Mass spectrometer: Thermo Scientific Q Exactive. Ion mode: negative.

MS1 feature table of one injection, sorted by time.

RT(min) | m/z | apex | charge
10.47 | 144.975 | 1.8e5 | -
10.47 | 90.971 | 1.1e5 | -
10.48 | 254.015 | 2.0e5 | -
10.48 | 231.098 | 5.6e5 | 1
10.48 | 100.986 | 2.5e5 | -
10.49 | 307.041 | 4.3e5 | 1
10.49 | 124.051 | 1.8e5 | -
10.49 | 250.068 | 1.6e5 | -
10.49 | 139.051 | 1.6e5 | -
10.49 | 196.073 | 1.4e5 | -
10.49 | 196.061 | 5.1e5 | -
10.49 | 105.019 | 4.1e5 | 1
10.49 | 142.996 | 3.3e5 | -
10.49 | 221.066 | 3.1e5 | 1
10.49 | 116.035 | 3.1e5 | -
10.49 | 279.094 | 2.1e5 | -
10.49 | 202.048 | 1.9e5 | -
10.49 | 171.066 | 1.7e5 | -
10.49 | 309.109 | 1.1e5 | -
10.51 | 173.093 | 1.7e5 | -
10.51 | 306.040 | 6.0e5 | -
10.51 | 187.097 | 4.8e5 | 1
10.51 | 227.067 | 3.2e5 | -
10.51 | 167.021 | 1.1e5 | -
10.52 | 292.061 | 4.0e5 | 1
10.52 | 173.057 | 2.8e5 | -
10.52 | 518.101 | 1.7e5 | -
10.53 | 262.069 | 1.6e5 | -
10.54 | 112.041 | 1.2e5 | -
10.55 | 179.038 | 5.3e5 | -
10.55 | 123.963 | 4.2e5 | -
10.55 | 200.020 | 2.0e5 | -
10.56 | 72.993 | 2.9e5 | -
10.56 | 208.985 | 6.8e5 | -
10.56 | 124.051 | 4.9e5 | -
10.59 | 307.024 | 1.1e5 | -
10.61 | 149.047 | 1.1e5 | -
10.61 | 307.093 | 1.9e5 | -
10.62 | 241.012 | 4.4e5 | 1
10.62 | 350.109 | 4.2e5 | -
10.64 | 106.041 | 7.0e5 | -
10.65 | 135.030 | 8.1e5 | 1
10.65 | 266.086 | 2.8e5 | -
10.65 | 106.981 | 2.4e5 | -
10.65 | 189.088 | 1.1e5 | -
10.65 | 313.035 | 1.4e5 | -
10.65 | 122.022 | 1.3e5 | -
10.65 | 93.035 | 1.2e5 | -
10.65 | 290.045 | 1.1e5 | -
10.66 | 309.040 | 8.6e5 | 1
10.66 | 187.003 | 1.9e5 | -
10.66 | 320.055 | 6.2e5 | -
10.67 | 87.045 | 5.5e5 | -
10.67 | 72.009 | 2.6e5 | -
10.67 | 106.041 | 8.6e5 | -
10.67 | 173.082 | 2.6e5 | -
10.67 | 324.050 | 2.0e5 | -
10.67 | 390.097 | 1.3e5 | -
10.67 | 132.056 | 1.2e5 | -
10.68 | 165.040 | 6.0e5 | -
10.68 | 521.033 | 2.8e5 | 1
10.68 | 105.046 | 1.7e5 | -
10.68 | 266.019 | 1.3e5 | -
10.68 | 106.981 | 4.1e5 | -
10.68 | 86.025 | 2.0e5 | -
10.68 | 646.048 | 1.2e5 | -
10.69 | 874.094 | 1.4e5 | 1
10.69 | 626.062 | 1.2e5 | -
10.69 | 396.018 | 2.4e5 | -
10.69 | 163.040 | 1.3e5 | -
10.70 | 207.989 | 3.8e5 | -
10.70 | 81.953 | 3.2e5 | -
10.70 | 101.061 | 6.8e5 | -
10.70 | 374.036 | 6.6e5 | -
10.70 | 106.981 | 4.2e5 | -
10.70 | 376.032 | 1.2e5 | -
10.71 | 624.066 | 5.2e5 | 1
10.71 | 127.006 | 3.1e5 | -
10.71 | 250.020 | 1.5e5 | -
10.71 | 749.080 | 2.3e5 | -
10.71 | 286.978 | 1.7e5 | -
10.72 | 111.947 | 2.9e5 | -
10.72 | 92.975 | 3.3e5 | -
10.72 | 487.117 | 1.1e5 | -
10.72 | 125.957 | 1.1e5 | -
10.73 | 124.054 | 7.0e5 | -
10.73 | 164.000 | 4.8e5 | -
10.73 | 349.038 | 1.3e5 | -
10.73 | 125.958 | 1.1e5 | -
10.74 | 105.019 | 1.1e5 | -
10.74 | 254.981 | 1.1e5 | -
10.75 | 83.025 | 4.8e5 | -
10.76 | 152.986 | 6.1e5 | -
10.76 | 121.031 | 1.6e5 | -
10.77 | 116.033 | 1.7e5 | -
10.78 | 121.972 | 1.3e5 | -
10.79 | 124.051 | 6.3e5 | -
10.79 | 418.000 | 1.7e5 | -
10.80 | 355.981 | 1.1e5 | -
10.81 | 208.985 | 7.5e5 | -
10.81 | 181.966 | 1.3e5 | -
10.82 | 123.989 | 4.4e5 | -
10.82 | 253.086 | 1.9e5 | -
10.84 | 96.970 | 4.1e5 | -
10.85 | 116.031 | 4.1e5 | -
10.86 | 122.976 | 3.1e5 | -
10.86 | 357.109 | 2.6e5 | -
10.86 | 202.048 | 1.7e5 | -
10.86 | 210.999 | 1.4e5 | -
10.87 | 184.025 | 7.2e5 | 1
10.87 | 140.035 | 6.5e5 | -
10.87 | 96.045 | 5.3e5 | -
10.87 | 116.112 | 4.5e5 | 1
10.88 | 124.991 | 1.4e5 | -
10.89 | 166.996 | 2.5e5 | -
10.91 | 116.032 | 5.8e5 | -
10.91 | 126.905 | 3.3e5 | -
10.92 | 179.038 | 7.2e5 | -
10.92 | 183.004 | 1.5e5 | -
10.93 | 116.032 | 5.9e5 | -
10.95 | 116.112 | 6.3e5 | 1
10.96 | 116.031 | 6.5e5 | 1
10.96 | 200.054 | 1.3e5 | -
10.96 | 101.061 | 7.6e5 | -
10.97 | 117.019 | 4.9e5 | -
10.97 | 254.015 | 1.4e5 | -
10.97 | 212.059 | 1.6e5 | -
10.99 | 166.996 | 3.7e5 | -
10.99 | 176.984 | 1.5e5 | -
10.99 | 251.973 | 1.3e5 | -
10.99 | 198.075 | 6.1e5 | -
10.99 | 135.971 | 3.3e5 | -
10.99 | 229.992 | 3.0e5 | -
10.99 | 156.064 | 2.4e5 | -
11.00 | 117.069 | 2.6e5 | 1
11.01 | 124.984 | 1.5e5 | -
11.01 | 241.012 | 1.6e5 | -
11.02 | 106.041 | 8.1e5 | 1
11.02 | 116.113 | 6.5e5 | -
11.02 | 116.033 | 5.1e5 | -
11.02 | 166.996 | 3.5e5 | 1
11.02 | 100.986 | 2.5e5 | -
11.03 | 146.017 | 7.2e5 | -
11.03 | 121.031 | 1.5e5 | -
11.05 | 116.031 | 6.6e5 | -
11.05 | 147.018 | 1.3e5 | -
11.06 | 235.953 | 1.8e5 | -
11.07 | 166.996 | 2.6e5 | -
11.09 | 166.996 | 2.3e5 | -
11.10 | 267.025 | 3.2e5 | -
11.10 | 327.046 | 1.3e5 | -
11.11 | 148.062 | 1.1e5 | -
11.12 | 348.087 | 6.0e5 | 1
11.12 | 116.112 | 4.4e5 | -
11.12 | 330.021 | 2.3e5 | -
11.12 | 247.047 | 1.4e5 | -
11.12 | 259.130 | 6.1e5 | -
11.13 | 76.970 | 2.6e5 | -
11.17 | 162.960 | 1.6e5 | -
11.17 | 101.981 | 1.6e5 | -
11.19 | 116.032 | 4.0e5 | -
11.19 | 144.975 | 1.8e5 | -
11.19 | 181.009 | 2.3e5 | -
11.21 | 290.088 | 1.8e5 | 1
11.21 | 96.977 | 1.6e5 | -
11.21 | 156.991 | 5.9e5 | -
11.21 | 172.958 | 2.0e5 | -
11.21 | 207.945 | 1.4e5 | -
11.24 | 188.939 | 1.3e5 | -
11.24 | 159.066 | 1.1e5 | -
11.29 | 96.970 | 8.1e5 | -
11.29 | 98.967 | 2.9e5 | -
11.29 | 197.808 | 1.4e5 | -
11.29 | 195.811 | 1.3e5 | -
11.30 | 134.895 | 2.9e5 | -
11.31 | 116.111 | 2.3e5 | -
11.31 | 304.061 | 2.8e5 | -
11.32 | 390.134 | 1.2e5 | -
11.33 | 86.025 | 2.3e5 | -
11.35 | 330.130 | 1.4e5 | -
11.35 | 173.002 | 1.3e5 | -
11.35 | 376.066 | 3.9e5 | -
11.39 | 102.056 | 2.5e5 | -
11.39 | 120.067 | 1.3e5 | -
11.40 | 179.132 | 1.2e5 | -
11.40 | 99.045 | 1.1e5 | -
11.42 | 178.979 | 1.4e5 | -
11.44 | 143.991 | 1.6e5 | -
11.44 | 95.014 | 1.6e5 | -
11.44 | 116.112 | 1.1e5 | -
11.45 | 178.978 | 2.0e5 | -
11.46 | 90.028 | 2.3e5 | -
11.49 | 128.072 | 1.7e5 | -
11.49 | 239.193 | 1.2e5 | -
11.49 | 179.132 | 2.4e5 | -
11.51 | 96.970 | 3.4e5 | -
11.53 | 296.135 | 2.4e5 | -
11.54 | 95.014 | 3.3e5 | -
11.55 | 119.976 | 2.4e5 | -
11.55 | 253.086 | 1.4e5 | -
